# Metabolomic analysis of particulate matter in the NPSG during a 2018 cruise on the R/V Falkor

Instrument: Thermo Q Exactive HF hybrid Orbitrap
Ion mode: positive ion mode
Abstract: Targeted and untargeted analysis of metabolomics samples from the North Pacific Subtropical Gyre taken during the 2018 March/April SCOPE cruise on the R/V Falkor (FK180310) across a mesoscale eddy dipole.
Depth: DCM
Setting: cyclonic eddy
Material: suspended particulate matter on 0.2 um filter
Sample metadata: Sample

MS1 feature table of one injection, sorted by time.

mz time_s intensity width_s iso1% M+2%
214.107 317 6.9e4 32 - -
359.206 318 6.6e4 29 - -
315.300 318 6.5e4 7 - -
135.102 318 6.4e4 5 - -
97.040 319 6.9e4 13 - -
218.102 319 5.5e4 8 - -
406.207 320 6.2e4 6 - -
111.044 322 2.0e5 462 - -
189.123 322 9.2e4 16 - -
233.089 323 3.5e5 12 - -
260.149 323 1.9e5 392 - -
91.095 323 1.7e5 14 - -
320.170 323 1.6e5 356 - -
228.092 323 1.6e5 11 - -
367.029 323 5.8e4 5 - -
116.052 324 2.5e5 16 - -
149.133 324 9.6e4 272 - -
244.191 324 7.7e4 135 - -
113.071 324 6.6e4 7 - -
134.033 325 8.9e4 16 - -
182.067 326 1.2e5 31 - -
225.149 326 1.2e5 75 - -
113.054 326 1.2e5 16 - -
229.107 326 9.8e4 269 - -
184.105 326 8.4e4 29 - -
322.222 326 7.8e4 36 - -
278.211 326 7.7e4 17 - -
315.143 326 7.2e4 58 - -
167.118 326 7.1e4 24 - -
239.089 326 6.0e4 10 - -
371.206 326 6.0e4 14 - -
140.143 326 5.5e4 9 - -
292.014 327 3.3e5 384 - -
225.112 327 2.2e5 392 - -
119.086 327 1.9e5 14 - -
223.133 327 1.5e5 417 - -
69.045 327 1.5e5 479 - -
196.133 327 1.3e5 384 - -
239.164 327 1.1e5 314 - -
207.102 327 9.4e4 267 - -
147.984 327 8.8e4 122 - -
243.159 327 8.1e4 117 - -
143.070 327 7.1e4 14 - -
393.231 327 6.4e4 7 - -
343.211 327 6.3e4 42 - -
141.091 327 3.3e5 466 - -
308.170 327 2.3e5 302 - -
183.016 327 2.0e5 22 - -
157.170 327 1.4e5 34 - -
434.239 327 9.4e4 190 - -
294.155 327 9.3e4 234 - -
197.008 327 8.2e4 77 - -
84.081 327 8.0e4 83 - -
319.195 327 7.5e4 46 - -
169.050 327 7.0e4 23 - -
246.170 328 2.3e5 434 - -
350.181 328 1.2e5 243 - -
401.215 328 7.9e4 11 - -
413.216 328 7.2e4 10 - -
103.051 328 6.7e4 14 - -
381.189 328 6.3e4 7 - -
99.081 329 2.0e5 478 - -
222.149 329 6.7e4 5 - -
82.538 329 6.1e4 5 - -
229.144 330 2.1e5 411 - -
292.175 331 3.4e5 379 - -
322.186 331 3.4e5 324 - -
241.143 331 2.3e5 408 - -
420.259 331 1.7e5 274 - -
119.992 331 1.4e5 16 - -
315.180 331 1.3e5 156 - -
177.091 331 1.0e5 421 - -
432.259 331 9.5e4 152 - -
183.138 331 8.8e4 147 - -
452.249 331 8.4e4 33 - -
172.133 331 7.2e4 20 - -
101.080 331 7.0e4 5 - -
276.196 332 2.3e5 458 - -
346.222 332 2.2e5 364 - -
267.159 332 1.9e5 393 - -
334.222 332 1.8e5 371 - -
368.228 332 1.8e5 205 - -
390.249 332 1.7e5 76 - -
406.244 332 1.7e5 250 - -
348.238 332 1.5e5 107 - -
302.160 332 1.4e5 401 - -
332.170 332 1.2e5 137 - -
329.195 332 1.2e5 90 - -
325.201 332 1.2e5 143 - -
346.186 332 1.2e5 106 - -
337.205 332 1.1e5 139 - -
199.133 332 1.1e5 406 - -
91.030 332 1.1e5 517 - -
376.197 332 1.1e5 348 - -
140.082 332 9.9e4 400 - -
182.118 332 9.3e4 26 - -
122.071 332 9.2e4 321 - -
240.123 332 8.7e4 79 - -
165.988 332 8.3e4 15 - -
96.089 332 7.5e4 6 - -
